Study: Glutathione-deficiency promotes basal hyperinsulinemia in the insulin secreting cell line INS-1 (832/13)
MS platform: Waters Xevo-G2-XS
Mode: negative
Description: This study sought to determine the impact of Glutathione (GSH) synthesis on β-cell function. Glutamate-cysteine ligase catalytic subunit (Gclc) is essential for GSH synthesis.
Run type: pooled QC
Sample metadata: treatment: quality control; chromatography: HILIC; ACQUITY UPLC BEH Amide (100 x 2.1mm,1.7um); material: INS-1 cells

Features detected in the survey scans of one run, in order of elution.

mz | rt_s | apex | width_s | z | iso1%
552.309 | 167 | 7.3e4 | 4 | 1 | 26
604.308 | 167 | 5.8e4 | 4 | 1 | 25
520.254 | 167 | 6.1e3 | 3 | 1 | 32
555.321 | 167 | 1.1e4 | 3 | - | -
685.530 | 168 | 5.0e4 | 2 | 1 | 39
735.521 | 168 | 3.7e4 | 2 | 1 | 42
737.530 | 168 | 3.4e4 | 2 | 1 | 39
687.543 | 168 | 2.9e4 | 3 | 1 | 36
898.553 | 168 | 1.3e4 | 15 | 1 | 52
731.365 | 168 | 1.0e4 | 10 | 1 | 31
904.589 | 168 | 7.2e3 | 10 | 1 | 47
500.276 | 168 | 7.4e4 | 3 | 1 | 24
773.393 | 168 | 2.9e4 | 10 | 1 | 33
729.366 | 168 | 2.8e4 | 10 | - | -
582.322 | 168 | 2.2e4 | 5 | 1 | 28
251.078 | 168 | 1.1e4 | 5 | - | -
578.544 | 168 | 5.3e3 | 2 | - | -
303.232 | 169 | 7.4e3 | 4 | 1 | 28
764.520 | 169 | 6.5e3 | 7 | - | -
283.263 | 169 | 2.1e4 | 4 | 1 | 17
261.134 | 169 | 9.6e3 | 8 | - | -
723.499 | 169 | 7.7e3 | 17 | - | -
528.540 | 169 | 7.3e3 | 3 | - | -
508.566 | 169 | 2.1e4 | 3 | - | -
902.573 | 169 | 1.1e4 | 9 | 1 | 43
921.585 | 169 | 7.2e3 | 6 | - | -
508.750 | 169 | 5.7e3 | 3 | - | -
558.567 | 170 | 3.0e4 | 3 | - | -
659.514 | 170 | 9.0e3 | 2 | 1 | 43
436.493 | 170 | 6.6e3 | 2 | - | -
558.756 | 170 | 5.2e3 | 3 | - | -
376.079 | 170 | 2.0e4 | 7 | 1 | 18
281.247 | 170 | 1.9e4 | 4 | 1 | 20
876.557 | 170 | 1.1e4 | 8 | 1 | 47
819.420 | 170 | 1.1e4 | 10 | - | -
1137.636 | 170 | 5.9e3 | 3 | 1 | 53
674.236 | 170 | 5.2e3 | 4 | - | -
556.555 | 170 | 4.0e4 | 3 | - | -
817.420 | 170 | 2.6e4 | 9 | - | -
492.344 | 170 | 1.4e4 | 4 | 1 | 31
576.284 | 170 | 8.2e3 | 3 | 1 | 33
614.273 | 170 | 5.9e3 | 4 | 1 | 39
893.554 | 170 | 5.3e4 | 6 | 1 | 49
506.550 | 170 | 3.4e4 | 3 | 1 | 9
556.745 | 170 | 8.0e3 | 3 | - | -
1195.588 | 170 | 5.5e3 | 3 | 1 | 60
747.498 | 171 | 2.6e4 | 10 | 1 | 44
506.734 | 171 | 9.6e3 | 3 | - | -
237.090 | 171 | 6.5e3 | 31 | - | -
494.323 | 171 | 3.1e4 | 3 | 1 | 24
818.425 | 171 | 8.8e3 | 5 | - | -
267.063 | 172 | 1.2e4 | 14 | - | -
895.566 | 172 | 4.0e4 | 7 | 1 | 45
832.512 | 172 | 3.9e4 | 18 | - | -
544.312 | 172 | 3.1e4 | 4 | 1 | 27
834.822 | 172 | 1.4e4 | 7 | - | -
242.962 | 172 | 8.9e3 | 2 | - | -
848.537 | 172 | 5.6e3 | 9 | 1 | 47
163.042 | 172 | 5.5e4 | 8 | - | -
868.543 | 172 | 3.4e4 | 7 | - | -
935.566 | 172 | 2.0e4 | 7 | - | -
492.309 | 172 | 1.6e4 | 3 | 1 | 29
937.580 | 172 | 1.5e4 | 9 | 1 | 45
542.300 | 172 | 1.5e4 | 3 | 1 | 31
162.272 | 172 | 1.4e4 | 3 | - | -
279.231 | 172 | 6.0e3 | 3 | - | -
157.035 | 172 | 5.9e3 | 5 | - | -
119.035 | 173 | 7.3e4 | 8 | 1 | 5
329.188 | 173 | 2.2e4 | 2 | 1 | 18
749.512 | 173 | 1.1e4 | 12 | - | -
808.512 | 173 | 4.4e4 | 9 | 1 | 40
810.527 | 173 | 9.4e4 | 9 | 1 | 41
867.540 | 173 | 7.4e4 | 6 | - | -
530.532 | 173 | 5.6e4 | 3 | - | -
480.528 | 173 | 5.6e4 | 3 | 1 | 9
452.276 | 173 | 3.1e4 | 3 | 1 | 22
806.498 | 173 | 2.3e4 | 9 | - | -
255.232 | 173 | 1.9e4 | 5 | 1 | 16
530.718 | 173 | 1.3e4 | 2 | - | -
820.526 | 173 | 7.0e3 | 7 | 1 | 55
480.815 | 173 | 6.1e3 | 3 | - | -
884.083 | 174 | 4.8e4 | 6 | 1 | 27
861.448 | 174 | 2.0e4 | 4 | - | -
782.498 | 174 | 1.7e4 | 8 | 1 | 44
285.123 | 174 | 1.5e4 | 7 | 1 | 16
480.708 | 174 | 1.4e4 | 3 | 1 | 20
899.563 | 174 | 7.1e3 | 8 | - | -
588.254 | 174 | 6.5e3 | 2 | - | -
813.551 | 174 | 6.4e3 | 8 | - | -
538.260 | 174 | 6.2e3 | 2 | - | -
886.097 | 174 | 3.2e4 | 6 | 1 | 20
503.292 | 174 | 1.2e4 | 5 | - | -
1141.547 | 174 | 5.6e3 | 4 | 1 | 52
884.216 | 174 | 3.1e4 | 4 | 1 | 27
818.424 | 174 | 8.7e3 | 4 | - | -
473.144 | 174 | 6.9e3 | 7 | - | -
524.509 | 175 | 7.2e3 | 2 | - | -
843.537 | 175 | 3.6e4 | 7 | 1 | 47
582.235 | 175 | 1.3e4 | 3 | 1 | 29
889.564 | 175 | 9.0e3 | 8 | - | -
